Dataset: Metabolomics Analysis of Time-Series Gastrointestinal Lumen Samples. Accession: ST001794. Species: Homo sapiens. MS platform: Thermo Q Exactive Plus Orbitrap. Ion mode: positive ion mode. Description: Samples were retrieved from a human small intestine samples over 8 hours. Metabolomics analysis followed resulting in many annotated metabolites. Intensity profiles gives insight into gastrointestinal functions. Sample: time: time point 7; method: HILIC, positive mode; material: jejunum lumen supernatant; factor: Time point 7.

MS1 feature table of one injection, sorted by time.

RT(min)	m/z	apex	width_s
5.75	509.360	8.5e5	5
5.75	214.071	2.7e5	31
5.75	546.329	2.6e5	2
5.76	247.167	7.2e5	54
5.76	110.060	2.6e5	5
5.76	105.045	2.2e5	43
5.76	275.111	7.2e5	3
5.76	486.284	5.6e5	4
5.76	298.187	5.4e5	4
5.76	270.156	2.8e5	4
5.76	455.324	2.7e5	3
5.76	204.087	2.7e5	9
5.76	253.129	2.4e5	4
5.76	60.058	1.9e5	13
5.77	102.128	1.1e6	13
5.77	528.300	6.6e5	4
5.77	508.340	3.5e5	5
5.77	531.312	3.5e5	2
5.77	522.355	2.6e5	5
5.78	481.328	1.1e6	3
5.78	60.064	5.1e5	18
5.78	462.323	4.4e5	3
5.78	446.291	3.9e5	3
5.78	337.224	3.9e5	3
5.78	120.081	2.3e5	3
5.78	229.119	2.2e5	4
5.78	323.209	2.0e5	2
5.79	406.208	7.5e5	3
5.79	411.164	6.7e5	3
5.79	480.333	3.6e5	4
5.79	431.385	3.6e5	37
5.79	301.153	2.8e5	3
5.79	227.128	2.6e5	3
5.79	427.138	2.0e5	3
5.79	126.067	1.9e5	3
5.80	434.240	7.4e5	3
5.80	574.327	2.8e5	2
5.80	294.119	2.4e5	3
5.80	212.075	2.3e5	43
5.80	287.075	1.9e5	4
5.80	247.082	1.9e5	3
5.81	77.039	1.7e6	8
5.81	90.092	1.1e6	3
5.81	214.145	5.8e5	6
5.81	322.150	2.9e5	4
5.81	310.151	2.6e5	3
5.81	466.300	2.4e6	2
5.81	581.294	1.8e6	2
5.81	60.045	9.3e5	2
5.81	501.337	8.8e5	2
5.81	482.326	6.7e5	2
5.81	483.327	4.8e5	2
5.81	484.310	3.2e5	2
5.81	579.279	2.9e5	2
5.81	488.281	2.9e5	3
5.82	466.318	3.3e5	3
5.83	475.293	2.3e6	3
5.83	480.310	1.3e6	2
5.83	533.346	4.5e5	3
5.84	497.275	4.0e5	3
5.85	61.040	3.9e5	8
5.85	214.109	2.7e5	31
5.86	126.066	4.5e5	2
5.86	104.107	3.0e5	7
5.86	77.090	1.9e5	2
5.86	478.294	2.4e6	2
5.86	130.098	7.1e5	2
5.86	488.276	3.8e5	3
5.86	79.021	3.2e5	68
5.86	242.114	2.7e5	2
5.86	500.276	2.6e5	2
5.87	454.294	2.1e6	2
5.87	100.051	3.4e5	3
5.88	118.086	7.4e5	33
5.88	84.081	5.8e5	12
5.88	232.155	2.4e5	3
5.89	476.277	2.9e5	2
5.89	130.098	1.9e6	3
5.89	112.087	2.3e5	3
5.89	591.369	2.1e5	3
5.89	444.381	2.0e5	35
5.89	70.065	2.0e5	4
5.90	60.045	9.2e5	7
5.90	313.155	8.4e5	3
5.90	214.032	6.4e5	18
5.90	124.087	2.5e5	18
5.90	285.059	2.0e5	4
5.91	263.077	8.1e5	6
5.91	554.393	6.3e5	2
5.91	308.135	3.6e5	6
5.91	576.375	2.0e5	2
5.91	77.039	1.7e6	9
5.91	344.255	1.1e6	5
5.91	435.127	3.4e5	3
5.91	560.346	2.1e5	3
5.91	142.004	2.0e5	9
5.92	419.153	1.7e6	2
5.92	414.198	1.6e6	2
5.92	166.073	1.2e6	3
5.92	442.229	5.4e5	3
